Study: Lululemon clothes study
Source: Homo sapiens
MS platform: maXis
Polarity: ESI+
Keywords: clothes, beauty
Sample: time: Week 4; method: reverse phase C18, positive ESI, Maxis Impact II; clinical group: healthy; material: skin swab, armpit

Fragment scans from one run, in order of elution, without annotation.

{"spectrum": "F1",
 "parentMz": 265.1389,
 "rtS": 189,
 "mzs": [149.094, 167.107, 173.061, 189.129, 191.108, 207.139, 209.116, 249.148, 263.129, 265.140],
 "intensities": [0.023, 0.038, 0.049, 0.027, 0.030, 0.032, 0.115, 0.051, 0.029, 1.000]}

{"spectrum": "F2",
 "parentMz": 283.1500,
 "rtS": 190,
 "mzs": [165.089, 182.051, 201.148, 207.083, 227.020, 233.045, 242.059, 247.136, 267.133, 283.150],
 "intensities": [0.182, 0.177, 0.187, 0.177, 0.193, 0.219, 0.198, 0.214, 0.177, 1.000]}

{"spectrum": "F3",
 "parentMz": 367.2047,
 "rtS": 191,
 "mzs": [197.017, 197.084, 251.120, 261.071, 332.191, 349.203, 365.134, 365.157, 365.194, 367.209],
 "intensities": [0.216, 0.189, 0.195, 0.237, 0.184, 0.184, 0.221, 0.189, 0.400, 1.000]}

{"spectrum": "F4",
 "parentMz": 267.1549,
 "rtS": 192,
 "mzs": [113.098, 123.112, 131.034, 205.121, 207.111, 233.082, 245.052, 249.148, 251.126, 267.156],
 "intensities": [0.133, 0.121, 0.121, 0.121, 0.125, 0.141, 0.149, 0.278, 0.270, 1.000]}

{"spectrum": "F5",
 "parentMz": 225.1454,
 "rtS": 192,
 "mzs": [91.053, 109.104, 124.106, 125.098, 167.042, 173.053, 174.105, 207.031, 209.118, 225.147],
 "intensities": [0.255, 0.200, 0.194, 0.236, 0.260, 0.249, 0.206, 0.224, 0.327, 1.000]}

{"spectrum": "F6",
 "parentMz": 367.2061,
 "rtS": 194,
 "mzs": [79.056, 181.083, 183.106, 229.077, 236.065, 239.091, 332.203, 351.103, 365.192, 367.209],
 "intensities": [0.092, 0.089, 0.104, 0.099, 0.092, 0.097, 0.097, 0.084, 0.189, 1.000]}

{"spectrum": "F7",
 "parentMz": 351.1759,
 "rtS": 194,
 "mzs": [173.090, 211.149, 223.135, 249.106, 258.083, 265.078, 267.089, 343.148, 349.164, 351.179],
 "intensities": [0.217, 0.224, 0.217, 0.224, 0.335, 0.267, 0.335, 0.267, 0.298, 1.000]}

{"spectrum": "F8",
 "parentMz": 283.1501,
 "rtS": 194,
 "mzs": [97.068, 114.064, 151.041, 181.114, 183.124, 198.019, 207.143, 211.100, 236.138, 283.150],
 "intensities": [0.188, 0.212, 0.194, 0.194, 0.218, 0.200, 0.212, 0.212, 0.206, 1.000]}

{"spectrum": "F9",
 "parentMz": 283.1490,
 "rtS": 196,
 "mzs": [125.097, 137.090, 139.073, 185.059, 185.165, 195.141, 242.990, 265.146, 276.112, 283.149],
 "intensities": [0.554, 0.500, 0.514, 0.541, 0.514, 0.554, 0.446, 0.514, 0.487, 1.000]}

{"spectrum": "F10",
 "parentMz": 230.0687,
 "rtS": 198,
 "mzs": [105.034, 106.036, 149.059, 150.062, 179.001, 181.038, 197.014, 212.137, 215.021, 230.071],
 "intensities": [0.696, 0.443, 0.652, 0.339, 0.278, 0.469, 0.496, 0.296, 0.557, 1.000]}

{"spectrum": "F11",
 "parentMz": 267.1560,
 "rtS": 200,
 "mzs": [128.033, 131.974, 137.102, 151.078, 171.086, 175.105, 191.026, 216.082, 249.111, 267.154],
 "intensities": [0.127, 0.127, 0.175, 0.149, 0.158, 0.132, 0.167, 0.136, 0.382, 1.000]}

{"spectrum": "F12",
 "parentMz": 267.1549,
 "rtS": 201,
 "mzs": [97.104, 149.097, 165.092, 169.110, 177.055, 197.121, 203.150, 249.148, 251.173, 267.156],
 "intensities": [0.107, 0.088, 0.100, 0.097, 0.119, 0.097, 0.091, 0.157, 0.094, 1.000]}

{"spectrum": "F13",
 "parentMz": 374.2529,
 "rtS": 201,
 "mzs": [85.028, 97.066, 123.042, 125.096, 162.022, 183.099, 184.077, 201.041, 223.940, 374.252],
 "intensities": [0.251, 0.246, 0.222, 0.167, 0.310, 0.167, 0.187, 0.207, 0.207, 1.000]}

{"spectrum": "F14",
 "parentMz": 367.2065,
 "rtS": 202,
 "mzs": [233.119, 251.126, 252.128, 291.156, 293.134, 309.167, 349.197, 350.211, 365.197, 367.209],
 "intensities": [0.062, 0.350, 0.085, 0.075, 0.061, 0.172, 0.103, 0.068, 0.187, 1.000]}

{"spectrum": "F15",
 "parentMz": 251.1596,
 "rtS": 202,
 "mzs": [85.052, 125.074, 167.024, 181.056, 193.163, 217.080, 220.059, 225.157, 239.884, 251.163],
 "intensities": [0.100, 0.083, 0.074, 0.088, 0.088, 0.088, 0.088, 0.097, 0.088, 1.000]}

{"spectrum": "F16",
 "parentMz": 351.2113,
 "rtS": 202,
 "mzs": [149.097, 169.071, 235.105, 249.073, 258.100, 293.173, 336.095, 349.171, 349.191, 351.215],
 "intensities": [0.044, 0.047, 0.062, 0.061, 0.058, 0.077, 0.045, 0.094, 0.074, 1.000]}

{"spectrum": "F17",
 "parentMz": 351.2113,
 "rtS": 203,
 "mzs": [113.101, 151.078, 209.123, 235.090, 240.112, 293.138, 293.171, 321.138, 333.206, 351.213],
 "intensities": [0.068, 0.058, 0.065, 0.078, 0.071, 0.076, 0.104, 0.061, 0.098, 1.000]}

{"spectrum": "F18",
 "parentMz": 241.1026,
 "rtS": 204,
 "mzs": [83.045, 85.064, 109.100, 165.071, 181.053, 187.111, 196.068, 203.073, 213.081, 241.104],
 "intensities": [0.097, 0.134, 0.100, 0.125, 0.115, 0.109, 0.106, 0.134, 0.150, 1.000]}

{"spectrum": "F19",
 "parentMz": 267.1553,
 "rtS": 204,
 "mzs": [150.091, 151.085, 191.139, 208.064, 225.011, 249.088, 249.125, 249.154, 251.166, 267.156],
 "intensities": [0.110, 0.120, 0.113, 0.117, 0.106, 0.124, 0.117, 0.117, 0.106, 1.000]}

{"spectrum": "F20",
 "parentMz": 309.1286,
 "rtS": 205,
 "mzs": [92.047, 108.044, 127.050, 156.011, 156.076, 157.083, 173.055, 218.024, 245.101, 309.133],
 "intensities": [0.198, 0.437, 0.114, 0.569, 1.000, 0.136, 0.180, 0.229, 0.161, 0.789]}

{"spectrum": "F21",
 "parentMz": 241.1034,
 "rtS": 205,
 "mzs": [134.074, 135.081, 139.075, 168.124, 187.132, 194.060, 209.102, 223.132, 225.145, 241.105],
 "intensities": [0.128, 0.098, 0.095, 0.095, 0.095, 0.105, 0.118, 0.115, 0.101, 1.000]}

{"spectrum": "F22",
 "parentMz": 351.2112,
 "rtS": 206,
 "mzs": [119.085, 158.059, 191.081, 207.094, 235.097, 294.141, 317.177, 333.203, 349.202, 351.215],
 "intensities": [0.057, 0.064, 0.060, 0.054, 0.197, 0.065, 0.059, 0.077, 0.113, 1.000]}

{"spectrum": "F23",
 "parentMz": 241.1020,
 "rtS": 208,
 "mzs": [111.081, 154.126, 161.050, 164.064, 210.068, 210.155, 222.150, 223.146, 224.098, 241.105],
 "intensities": [0.103, 0.151, 0.103, 0.109, 0.109, 0.122, 0.116, 0.113, 0.103, 1.000]}

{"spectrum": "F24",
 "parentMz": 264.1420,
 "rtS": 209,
 "mzs": [91.053, 113.059, 115.062, 145.011, 185.084, 195.032, 205.028, 219.097, 247.068, 248.117],
 "intensities": [0.281, 1.000, 0.307, 0.254, 0.254, 0.237, 0.263, 0.237, 0.272, 0.246]}

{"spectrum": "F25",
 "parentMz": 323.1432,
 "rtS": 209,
 "mzs": [85.028, 153.089, 207.092, 232.131, 237.048, 249.154, 281.102, 307.190, 321.168, 321.375],
 "intensities": [0.614, 0.807, 0.649, 0.842, 0.579, 1.000, 0.860, 0.772, 0.877, 0.561]}

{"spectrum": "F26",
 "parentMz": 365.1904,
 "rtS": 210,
 "mzs": [95.043, 149.101, 153.092, 183.100, 184.075, 212.082, 328.021, 343.204, 363.179, 365.194],
 "intensities": [0.157, 0.191, 0.177, 0.167, 0.157, 0.167, 0.162, 0.181, 0.520, 1.000]}

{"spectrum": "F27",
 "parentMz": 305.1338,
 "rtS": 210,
 "mzs": [109.100, 113.063, 135.074, 137.060, 176.076, 263.128, 280.164, 288.150, 289.148, 305.134],
 "intensities": [0.211, 0.319, 0.199, 0.385, 0.223, 0.211, 0.193, 0.199, 0.331, 1.000]}

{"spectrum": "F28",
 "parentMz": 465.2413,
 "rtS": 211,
 "mzs": [156.073, 211.108, 237.111, 251.121, 265.138, 266.138, 279.165, 346.131, 351.170, 465.246],
 "intensities": [0.333, 0.333, 0.563, 0.333, 0.319, 0.489, 0.289, 0.304, 0.281, 1.000]}

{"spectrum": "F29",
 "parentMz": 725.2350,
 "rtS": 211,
 "mzs": [181.051, 260.145, 262.095, 365.205, 367.213, 455.258, 490.720, 583.815, 721.379, 722.219],
 "intensities": [1.000, 0.722, 0.648, 0.759, 0.704, 0.685, 0.611, 0.685, 0.611, 0.611]}

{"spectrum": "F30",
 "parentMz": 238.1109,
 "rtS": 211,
 "mzs": [105.036, 137.093, 178.043, 179.120, 195.035, 197.020, 203.059, 221.159, 222.125, 238.113],
 "intensities": [0.314, 0.248, 0.276, 0.305, 0.248, 0.238, 0.248, 0.276, 0.267, 1.000]}
